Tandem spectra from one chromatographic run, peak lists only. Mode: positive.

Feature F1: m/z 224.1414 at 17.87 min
91.055, 254 | 93.070, 999 | 102.947, 81 | 121.064, 505 | 137.099, 98 | 144.078, 89 | 146.973, 78 | 165.060, 709 | 166.061, 287 | 188.005, 84
196.976, 89 | 202.961, 78 | 222.113, 89 | 224.138, 209

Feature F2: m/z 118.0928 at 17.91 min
73.940, 282 | 73.975, 128 | 76.934, 243 | 89.021, 77 | 89.049, 410 | 89.939, 333 | 95.104, 141 | 96.010, 423 | 96.974, 256 | 97.010, 397
105.038, 525 | 106.911, 115 | 113.966, 999 | 114.961, 423

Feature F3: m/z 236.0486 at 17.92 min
120.957, 219 | 125.958, 174 | 134.980, 232 | 135.971, 192 | 144.959, 268 | 149.948, 161 | 152.995, 170 | 153.959, 317 | 158.971, 348 | 159.988, 227
175.018, 227 | 176.982, 999 | 178.971, 308 | 193.032, 205

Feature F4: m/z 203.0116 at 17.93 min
118.941, 281 | 130.966, 248 | 131.975, 719 | 136.953, 917 | 144.959, 462 | 145.987, 454 | 148.988, 405 | 149.963, 256 | 149.986, 355 | 150.959, 339
159.965, 999 | 165.009, 256 | 176.988, 272 | 180.015, 297

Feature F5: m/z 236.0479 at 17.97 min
118.977, 290 | 125.002, 425 | 135.949, 270 | 135.964, 331 | 148.989, 317 | 153.956, 878 | 158.975, 466 | 162.973, 439 | 176.981, 999 | 176.994, 736
177.990, 338 | 193.028, 641 | 194.998, 716 | 215.989, 270

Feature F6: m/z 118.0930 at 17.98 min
71.929, 302 | 83.042, 92 | 83.930, 342 | 87.005, 539 | 87.122, 118 | 97.968, 486 | 99.948, 118 | 102.031, 408 | 104.963, 342 | 105.035, 473
105.045, 552 | 109.023, 421 | 111.990, 355 | 113.965, 999

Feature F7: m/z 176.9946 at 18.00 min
107.996, 229 | 109.106, 262 | 116.948, 205 | 119.051, 246 | 122.973, 262 | 125.957, 221 | 133.021, 279 | 133.099, 254 | 134.976, 270 | 137.040, 999
139.044, 229 | 153.937, 246 | 158.083, 221 | 164.981, 352

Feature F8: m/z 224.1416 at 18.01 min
77.037, 161 | 91.053, 546 | 91.068, 199 | 93.071, 711 | 119.053, 333 | 120.058, 189 | 121.066, 515 | 155.976, 223 | 158.976, 168 | 163.039, 179
165.057, 999 | 165.077, 295 | 166.054, 240 | 224.140, 306

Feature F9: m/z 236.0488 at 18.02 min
132.995, 295 | 134.986, 373 | 152.993, 355 | 153.957, 578 | 158.969, 409 | 175.018, 536 | 175.027, 373 | 176.987, 999 | 177.976, 337 | 177.990, 319
190.949, 223 | 194.999, 307 | 203.882, 217 | 211.956, 247

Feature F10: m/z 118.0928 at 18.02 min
76.939, 232 | 77.043, 232 | 98.957, 482 | 99.015, 625 | 111.982, 500 | 112.045, 161 | 113.965, 999 | 113.979, 464 | 116.029, 517

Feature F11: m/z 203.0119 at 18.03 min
103.938, 289 | 113.963, 999 | 114.980, 394 | 130.982, 298 | 131.967, 552 | 131.970, 736 | 132.997, 666 | 136.949, 430 | 136.960, 447 | 141.958, 412
147.973, 307 | 159.971, 377 | 176.984, 902 | 181.944, 482

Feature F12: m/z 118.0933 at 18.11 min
74.950, 117 | 95.069, 607 | 107.950, 627 | 113.967, 999 | 113.976, 607 | 114.044, 646

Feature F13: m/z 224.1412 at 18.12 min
91.054, 526 | 91.070, 239 | 93.070, 999 | 93.083, 125 | 119.050, 287 | 120.058, 194 | 121.065, 416 | 121.075, 356 | 121.119, 142 | 133.020, 142
136.947, 142 | 155.974, 210 | 165.056, 756 | 169.033, 142

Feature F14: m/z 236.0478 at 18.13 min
106.991, 310 | 125.009, 252 | 130.992, 135 | 132.997, 180 | 136.952, 549 | 144.954, 185 | 152.995, 248 | 165.030, 158 | 176.044, 135 | 176.985, 999
177.983, 149 | 183.961, 207 | 193.029, 387 | 193.987, 203

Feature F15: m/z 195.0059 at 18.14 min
107.053, 87 | 109.960, 98 | 125.003, 262 | 125.038, 98 | 131.973, 115 | 132.971, 112 | 133.069, 119 | 135.046, 999 | 138.080, 84 | 147.025, 94
153.958, 126 | 154.942, 87 | 175.979, 84 | 193.144, 105

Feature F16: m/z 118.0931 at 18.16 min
103.948, 749 | 104.007, 150 | 105.037, 999 | 108.041, 749 | 111.989, 699 | 113.971, 699 | 115.060, 649

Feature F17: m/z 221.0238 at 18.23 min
93.069, 287 | 107.952, 706 | 118.944, 485 | 121.066, 221 | 135.944, 317 | 136.956, 999 | 149.041, 383 | 153.953, 520 | 153.966, 245 | 153.975, 359
158.969, 323 | 159.969, 281 | 166.977, 203 | 181.029, 215

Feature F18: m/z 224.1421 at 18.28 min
90.064, 147 | 91.053, 672 | 93.068, 961 | 94.084, 118 | 103.052, 227 | 104.055, 151 | 106.988, 118 | 118.045, 126 | 120.056, 395 | 121.063, 630
148.011, 151 | 165.055, 999 | 166.058, 311 | 178.129, 189

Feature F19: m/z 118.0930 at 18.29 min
89.944, 327 | 99.953, 999 | 106.944, 431 | 113.962, 293 | 115.943, 568

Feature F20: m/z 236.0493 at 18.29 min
136.954, 108 | 147.987, 111 | 153.001, 126 | 153.957, 137 | 153.970, 119 | 154.961, 115 | 158.977, 255 | 159.969, 111 | 175.018, 420 | 176.986, 999
179.877, 144 | 180.988, 111 | 193.027, 237 | 219.045, 111

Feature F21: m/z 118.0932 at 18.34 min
88.925, 542 | 88.932, 491 | 95.875, 220 | 97.011, 999 | 106.947, 627 | 113.881, 237 | 114.952, 237

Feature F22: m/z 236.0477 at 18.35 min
101.060, 222 | 118.978, 252 | 120.965, 281 | 125.003, 363 | 135.947, 437 | 135.968, 303 | 146.971, 244 | 148.989, 999 | 150.966, 215 | 153.961, 385
158.976, 533 | 176.984, 770 | 195.001, 363 | 212.175, 215

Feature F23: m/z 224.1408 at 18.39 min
91.052, 119 | 93.069, 370 | 93.082, 83 | 103.046, 89 | 103.054, 83 | 119.047, 92 | 121.068, 164 | 143.964, 89 | 148.951, 86 | 155.148, 89
162.096, 75 | 165.054, 999 | 166.057, 92 | 167.062, 83

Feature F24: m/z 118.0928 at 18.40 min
83.955, 189 | 87.005, 641 | 87.022, 509 | 90.947, 509 | 93.069, 245 | 96.011, 603 | 102.925, 452 | 113.963, 999 | 115.967, 509

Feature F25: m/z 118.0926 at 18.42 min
91.053, 666 | 94.945, 307 | 100.032, 692 | 105.037, 743 | 105.106, 564 | 113.962, 999

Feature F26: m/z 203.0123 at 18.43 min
84.960, 465 | 97.010, 192 | 117.937, 211 | 131.974, 397 | 131.984, 230 | 132.983, 192 | 136.954, 999 | 147.022, 192 | 148.977, 174 | 148.999, 205
159.969, 279 | 162.974, 186 | 172.025, 180 | 180.891, 180

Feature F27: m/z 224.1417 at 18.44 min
79.053, 114 | 91.055, 897 | 93.072, 999 | 119.051, 357 | 121.067, 505 | 132.967, 133 | 149.024, 133 | 159.914, 133 | 161.967, 121 | 165.054, 987
165.071, 337 | 177.967, 121 | 182.980, 133 | 207.135, 125

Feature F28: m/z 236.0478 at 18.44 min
91.055, 284 | 106.992, 660 | 125.002, 422 | 135.968, 302 | 142.997, 284 | 148.993, 339 | 153.001, 697 | 153.965, 477 | 175.016, 798 | 176.986, 999
177.000, 348 | 177.987, 458 | 194.998, 312 | 195.045, 312

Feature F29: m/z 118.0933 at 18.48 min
70.091, 305 | 97.061, 250 | 97.967, 860 | 105.040, 999 | 105.911, 472 | 111.969, 749 | 111.987, 527 | 113.961, 694

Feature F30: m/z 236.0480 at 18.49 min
89.970, 190 | 106.993, 292 | 117.942, 143 | 125.003, 999 | 135.971, 138 | 136.958, 230 | 159.971, 138 | 163.974, 138 | 176.872, 154 | 176.983, 487
177.000, 154 | 181.963, 174 | 193.027, 149 | 219.194, 143

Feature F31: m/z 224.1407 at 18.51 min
79.054, 123 | 81.031, 108 | 91.055, 375 | 93.070, 999 | 103.054, 216 | 121.067, 415 | 121.071, 332 | 132.962, 105 | 155.990, 108 | 165.056, 800
165.080, 191 | 166.053, 195 | 184.963, 115 | 187.971, 112

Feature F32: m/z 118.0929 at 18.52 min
87.005, 999 | 88.932, 540 | 89.941, 729 | 95.996, 189 | 99.945, 405 | 104.951, 270 | 113.962, 810

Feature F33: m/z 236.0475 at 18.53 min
125.001, 651 | 135.947, 627 | 136.954, 457 | 153.000, 302 | 160.973, 302 | 161.979, 248 | 163.066, 318 | 165.028, 465 | 167.050, 302 | 175.020, 906
176.987, 999 | 193.024, 356 | 194.991, 333 | 219.169, 248

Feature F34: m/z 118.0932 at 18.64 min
88.032, 902 | 96.007, 999 | 111.984, 731 | 113.982, 585 | 115.965, 609

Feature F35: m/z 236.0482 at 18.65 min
106.991, 362 | 117.950, 267 | 125.001, 999 | 126.012, 284 | 152.997, 413 | 158.974, 439 | 161.989, 301 | 163.109, 276 | 175.017, 267 | 176.988, 904
177.000, 293 | 177.988, 370 | 187.147, 258 | 193.023, 508

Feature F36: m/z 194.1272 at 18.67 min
90.944, 232 | 94.879, 94 | 95.959, 80 | 106.992, 348 | 107.053, 224 | 129.148, 72 | 135.045, 999 | 138.069, 174 | 151.021, 188 | 152.906, 239
153.956, 94 | 177.086, 217 | 184.963, 181 | 187.062, 72

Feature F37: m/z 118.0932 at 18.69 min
71.933, 271 | 87.005, 514 | 104.958, 186 | 104.999, 328 | 105.093, 243 | 107.029, 385 | 108.935, 286 | 111.981, 999 | 112.966, 328

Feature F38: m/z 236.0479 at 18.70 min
78.998, 181 | 90.948, 220 | 106.993, 367 | 125.000, 999 | 125.023, 264 | 135.945, 279 | 135.957, 230 | 135.971, 220 | 152.998, 343 | 158.975, 397
158.985, 196 | 176.987, 460 | 193.029, 470 | 194.998, 377

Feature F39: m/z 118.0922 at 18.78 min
91.056, 454 | 92.054, 164 | 111.986, 472 | 112.068, 327 | 113.961, 999

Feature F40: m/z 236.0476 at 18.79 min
101.946, 145 | 106.996, 162 | 117.962, 225 | 125.003, 999 | 143.023, 149 | 153.958, 128 | 153.977, 230 | 176.983, 880 | 177.988, 208 | 178.977, 221
189.180, 183 | 193.030, 310 | 194.993, 234 | 200.001, 140

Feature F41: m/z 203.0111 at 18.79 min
84.962, 305 | 85.940, 314 | 102.970, 250 | 108.957, 278 | 118.942, 999 | 123.968, 287 | 132.997, 259 | 158.083, 351 | 159.967, 472 | 167.009, 333
177.980, 472 | 178.926, 278 | 194.985, 509 | 194.995, 426

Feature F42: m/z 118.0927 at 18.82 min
83.930, 888 | 85.019, 194 | 86.007, 944 | 104.933, 500 | 114.051, 999

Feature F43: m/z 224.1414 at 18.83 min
79.053, 350 | 91.056, 999 | 93.070, 590 | 95.058, 97 | 120.052, 88 | 121.065, 191 | 141.961, 104 | 147.122, 88 | 165.056, 736 | 165.079, 185
166.059, 169 | 166.971, 101 | 178.097, 91 | 185.947, 91

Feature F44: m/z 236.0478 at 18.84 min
106.990, 402 | 115.992, 341 | 117.960, 299 | 125.001, 901 | 147.023, 207 | 152.995, 292 | 158.974, 341 | 175.012, 597 | 176.986, 999 | 177.985, 299
193.023, 305 | 193.037, 329 | 211.964, 384 | 212.996, 213

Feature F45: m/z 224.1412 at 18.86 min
91.054, 799 | 92.054, 170 | 92.063, 149 | 93.070, 489 | 97.954, 132 | 121.069, 336 | 122.033, 149 | 137.956, 140 | 151.038, 123 | 152.993, 140
163.037, 247 | 165.055, 999 | 177.035, 127 | 184.953, 127

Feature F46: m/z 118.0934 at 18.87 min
80.033, 250 | 90.947, 319 | 96.013, 430 | 96.945, 125 | 105.037, 999 | 107.952, 333 | 111.966, 458 | 113.966, 388 | 114.044, 472

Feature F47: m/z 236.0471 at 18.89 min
100.989, 353 | 106.993, 566 | 117.959, 233 | 118.085, 226 | 125.001, 639 | 130.011, 240 | 132.994, 320 | 136.954, 426 | 148.016, 493 | 153.953, 226
162.967, 300 | 175.019, 533 | 176.985, 999 | 196.935, 220

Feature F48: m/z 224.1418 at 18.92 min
79.058, 87 | 90.045, 76 | 91.055, 406 | 93.070, 375 | 93.080, 107 | 95.051, 81 | 103.058, 152 | 119.049, 241 | 121.064, 131 | 136.051, 136
165.056, 999 | 165.070, 205 | 166.055, 341 | 167.058, 176

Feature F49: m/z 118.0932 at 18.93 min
70.920, 250 | 88.042, 820 | 88.961, 749 | 89.939, 999 | 94.960, 357 | 108.876, 214 | 113.964, 820 | 115.081, 214 | 115.920, 500

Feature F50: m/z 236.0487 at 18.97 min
97.005, 351 | 106.992, 555 | 117.958, 537 | 125.002, 999 | 130.009, 324 | 130.982, 296 | 135.967, 462 | 148.984, 527 | 150.977, 426 | 153.957, 574
158.978, 527 | 176.984, 971 | 193.030, 435 | 211.940, 527

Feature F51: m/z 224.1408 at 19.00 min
79.055, 185 | 91.054, 501 | 92.051, 94 | 93.072, 488 | 102.046, 117 | 103.055, 94 | 118.042, 153 | 121.063, 124 | 123.024, 120 | 135.044, 185
139.015, 107 | 149.026, 163 | 165.055, 999 | 165.076, 182

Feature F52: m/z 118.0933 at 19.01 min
88.029, 596 | 96.010, 526 | 98.888, 175 | 107.020, 561 | 111.986, 999 | 113.962, 298

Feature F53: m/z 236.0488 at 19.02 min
90.945, 188 | 97.005, 164 | 97.014, 183 | 116.951, 174 | 117.956, 275 | 125.002, 931 | 134.989, 265 | 135.968, 309 | 153.959, 227 | 164.983, 217
175.019, 434 | 176.983, 999 | 193.031, 917 | 193.051, 183

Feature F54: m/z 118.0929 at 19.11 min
73.874, 312 | 86.935, 437 | 113.962, 905 | 116.047, 999

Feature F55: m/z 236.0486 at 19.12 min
78.997, 95 | 102.948, 104 | 117.943, 120 | 125.004, 999 | 136.951, 144 | 152.997, 126 | 153.956, 267 | 159.060, 101 | 165.029, 107 | 175.016, 159
176.985, 512 | 184.967, 98 | 193.026, 257 | 194.007, 98

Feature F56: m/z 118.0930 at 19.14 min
104.910, 925 | 107.132, 999 | 114.046, 925

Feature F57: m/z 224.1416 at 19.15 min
91.054, 999 | 92.061, 172 | 93.070, 867 | 93.076, 574 | 94.071, 241 | 94.084, 304 | 102.046, 344 | 103.054, 184 | 119.050, 436 | 121.065, 425
122.068, 184 | 163.038, 178 | 165.056, 729 | 178.124, 184

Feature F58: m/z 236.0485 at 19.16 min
90.899, 173 | 97.005, 201 | 117.958, 335 | 125.002, 999 | 149.022, 312 | 153.000, 469 | 158.972, 592 | 162.964, 173 | 175.019, 424 | 175.027, 340
176.986, 725 | 178.977, 179 | 193.030, 385 | 194.999, 608

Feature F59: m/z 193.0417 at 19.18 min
102.947, 152 | 104.971, 256 | 107.047, 136 | 116.999, 184 | 119.071, 240 | 125.000, 216 | 133.068, 224 | 135.042, 999 | 135.063, 304 | 136.997, 232
137.954, 200 | 138.069, 192 | 151.049, 144 | 167.040, 272

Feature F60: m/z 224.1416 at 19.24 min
91.053, 999 | 93.069, 860 | 94.073, 134 | 106.993, 198 | 107.012, 143 | 116.966, 134 | 118.005, 139 | 119.053, 129 | 119.957, 168 | 121.067, 564
135.047, 153 | 156.999, 153 | 165.059, 618 | 179.124, 134

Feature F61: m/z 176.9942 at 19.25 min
90.951, 196 | 93.070, 60 | 114.984, 452 | 124.990, 85 | 125.002, 213 | 130.978, 188 | 132.079, 265 | 132.119, 94 | 137.043, 999 | 148.991, 495
158.797, 102

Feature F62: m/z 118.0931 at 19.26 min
72.939, 357 | 90.902, 666 | 92.047, 856 | 103.037, 999 | 108.015, 404 | 108.064, 309 | 108.079, 594 | 114.044, 737

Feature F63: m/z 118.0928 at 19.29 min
73.007, 81 | 80.980, 94 | 87.001, 999 | 96.971, 446 | 105.040, 459

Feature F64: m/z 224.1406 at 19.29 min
91.053, 272 | 91.061, 185 | 93.071, 205 | 119.048, 208 | 121.068, 230 | 122.065, 90 | 123.948, 81 | 141.013, 84 | 153.954, 81 | 165.055, 999
166.058, 258 | 167.930, 67 | 178.128, 98 | 214.967, 101

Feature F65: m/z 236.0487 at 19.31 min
78.996, 236 | 106.994, 271 | 117.960, 297 | 125.004, 599 | 135.968, 251 | 136.956, 287 | 152.999, 400 | 153.955, 384 | 175.015, 400 | 175.021, 420
175.025, 292 | 176.985, 999 | 193.027, 753 | 194.996, 236

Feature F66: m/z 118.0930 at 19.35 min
96.008, 999 | 105.957, 210 | 113.971, 710 | 115.968, 473

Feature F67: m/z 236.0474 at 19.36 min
78.994, 130 | 106.987, 138 | 125.002, 727 | 148.988, 242 | 152.997, 519 | 175.019, 410 | 176.985, 999 | 178.975, 130 | 178.989, 125 | 193.004, 184
193.024, 313 | 195.000, 196 | 211.939, 150 | 217.928, 130

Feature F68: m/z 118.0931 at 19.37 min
75.017, 222 | 89.939, 629 | 96.943, 555 | 111.987, 962 | 113.962, 999

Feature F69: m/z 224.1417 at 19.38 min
77.057, 154 | 80.063, 140 | 91.054, 936 | 93.071, 859 | 111.043, 178 | 121.066, 613 | 122.074, 159 | 131.064, 169 | 143.949, 140 | 149.022, 265
163.039, 232 | 165.056, 999 | 166.063, 150 | 201.981, 154

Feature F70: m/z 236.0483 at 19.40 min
106.992, 412 | 112.080, 146 | 118.943, 186 | 125.002, 999 | 132.994, 178 | 135.947, 279 | 135.966, 461 | 148.991, 263 | 152.998, 461 | 162.966, 259
163.979, 214 | 175.017, 202 | 176.986, 392 | 193.031, 417

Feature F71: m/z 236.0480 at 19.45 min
125.004, 999 | 130.975, 175 | 134.972, 306 | 136.959, 191 | 153.956, 175 | 156.016, 197 | 158.973, 284 | 163.211, 218 | 175.014, 590 | 176.989, 884
177.009, 240 | 193.033, 590 | 193.990, 186 | 194.997, 229

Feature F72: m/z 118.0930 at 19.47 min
77.045, 999 | 86.879, 928 | 94.954, 500 | 112.995, 500

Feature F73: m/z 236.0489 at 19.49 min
106.992, 475 | 117.955, 269 | 117.962, 482 | 117.965, 361 | 125.003, 999 | 135.947, 354 | 153.004, 418 | 153.954, 262 | 164.051, 248 | 175.020, 794
176.984, 262 | 193.029, 631 | 194.998, 255 | 209.045, 220

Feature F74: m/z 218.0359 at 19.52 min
84.960, 162 | 100.966, 209 | 118.942, 400 | 129.971, 132 | 130.979, 195 | 132.994, 287 | 135.945, 162 | 148.988, 441 | 153.963, 375 | 158.974, 239
162.969, 143 | 176.986, 999 | 179.001, 206 | 194.998, 191

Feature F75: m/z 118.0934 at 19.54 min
96.007, 548 | 97.031, 516 | 112.049, 999 | 113.967, 741

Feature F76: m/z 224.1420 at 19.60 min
77.037, 98 | 79.052, 98 | 91.053, 594 | 91.070, 104 | 92.059, 183 | 93.070, 322 | 105.045, 98 | 119.048, 180 | 121.066, 740 | 125.003, 107
135.044, 161 | 146.940, 98 | 165.057, 999 | 166.060, 139

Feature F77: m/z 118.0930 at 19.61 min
72.936, 762 | 79.919, 158 | 87.004, 999 | 96.037, 789 | 99.948, 552 | 114.054, 815

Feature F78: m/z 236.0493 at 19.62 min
106.992, 658 | 117.967, 253 | 120.032, 217 | 125.004, 999 | 125.015, 270 | 130.981, 300 | 131.977, 217 | 136.956, 382 | 153.954, 329 | 174.986, 217
176.983, 840 | 193.028, 241 | 194.995, 517 | 195.040, 206

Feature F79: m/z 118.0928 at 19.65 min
71.929, 817 | 81.936, 787 | 85.082, 817 | 88.039, 697 | 88.072, 303 | 89.043, 757 | 97.008, 697 | 97.087, 212 | 104.948, 908 | 105.053, 545
108.041, 999 | 113.998, 515 | 114.054, 757

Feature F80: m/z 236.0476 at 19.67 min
125.004, 328 | 125.029, 174 | 132.993, 228 | 134.987, 278 | 134.998, 153 | 135.943, 195 | 136.955, 228 | 143.008, 124 | 152.997, 195 | 175.018, 274
176.987, 999 | 193.029, 340 | 193.986, 129 | 194.995, 609

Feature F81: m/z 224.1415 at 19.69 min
79.054, 117 | 91.055, 710 | 93.073, 363 | 103.055, 129 | 107.044, 117 | 119.050, 152 | 120.061, 129 | 121.065, 449 | 135.049, 117 | 136.047, 140
163.048, 125 | 165.056, 999 | 165.069, 176 | 166.058, 226

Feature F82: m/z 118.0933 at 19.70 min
90.960, 874 | 99.949, 593 | 103.063, 656 | 105.982, 624 | 111.982, 999

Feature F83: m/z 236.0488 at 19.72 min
97.010, 248 | 106.991, 379 | 114.983, 510 | 125.004, 999 | 125.964, 207 | 147.025, 262 | 148.988, 207 | 152.999, 579 | 175.015, 744 | 175.029, 289
176.987, 661 | 183.924, 241 | 193.031, 944 | 194.997, 386

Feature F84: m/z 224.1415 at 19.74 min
91.054, 202 | 93.064, 122 | 93.072, 240 | 119.045, 230 | 120.057, 104 | 121.064, 292 | 122.072, 115 | 156.978, 97 | 159.054, 132 | 165.055, 999
166.120, 101 | 175.979, 101 | 179.982, 115 | 208.956, 125

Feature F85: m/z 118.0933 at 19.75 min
71.923, 756 | 83.993, 351 | 108.041, 756 | 113.971, 999

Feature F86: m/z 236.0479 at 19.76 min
97.010, 187 | 106.994, 366 | 114.982, 221 | 117.957, 230 | 125.001, 999 | 135.976, 213 | 158.973, 417 | 175.017, 230 | 176.985, 697 | 176.997, 247
177.982, 374 | 193.027, 242 | 194.998, 196 | 224.931, 179

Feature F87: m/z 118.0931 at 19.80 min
78.873, 366 | 91.056, 799 | 92.948, 899 | 105.048, 999 | 113.966, 633

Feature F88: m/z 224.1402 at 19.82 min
79.053, 245 | 91.058, 543 | 92.072, 101 | 93.070, 399 | 93.086, 109 | 102.048, 153 | 119.050, 215 | 120.060, 215 | 121.066, 854 | 135.053, 123
146.957, 114 | 165.054, 999 | 166.063, 223 | 174.985, 118

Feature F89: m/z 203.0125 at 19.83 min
84.968, 481 | 113.964, 300 | 118.969, 427 | 125.000, 281 | 131.976, 427 | 132.998, 863 | 145.962, 291 | 147.983, 281 | 159.971, 999 | 162.966, 336
174.987, 309 | 176.984, 427 | 177.000, 318 | 198.000, 291

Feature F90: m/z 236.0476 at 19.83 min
95.086, 387 | 97.008, 256 | 106.991, 325 | 125.000, 434 | 125.008, 341 | 141.025, 225 | 143.018, 248 | 148.988, 232 | 152.998, 805 | 153.958, 426
175.019, 356 | 176.984, 999 | 191.006, 240 | 193.027, 697

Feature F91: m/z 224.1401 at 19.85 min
91.055, 589 | 93.069, 566 | 94.070, 105 | 94.079, 118 | 99.043, 102 | 119.053, 165 | 120.051, 102 | 121.069, 207 | 149.027, 124 | 161.957, 108
165.056, 999 | 179.034, 95 | 196.980, 95 | 209.031, 92
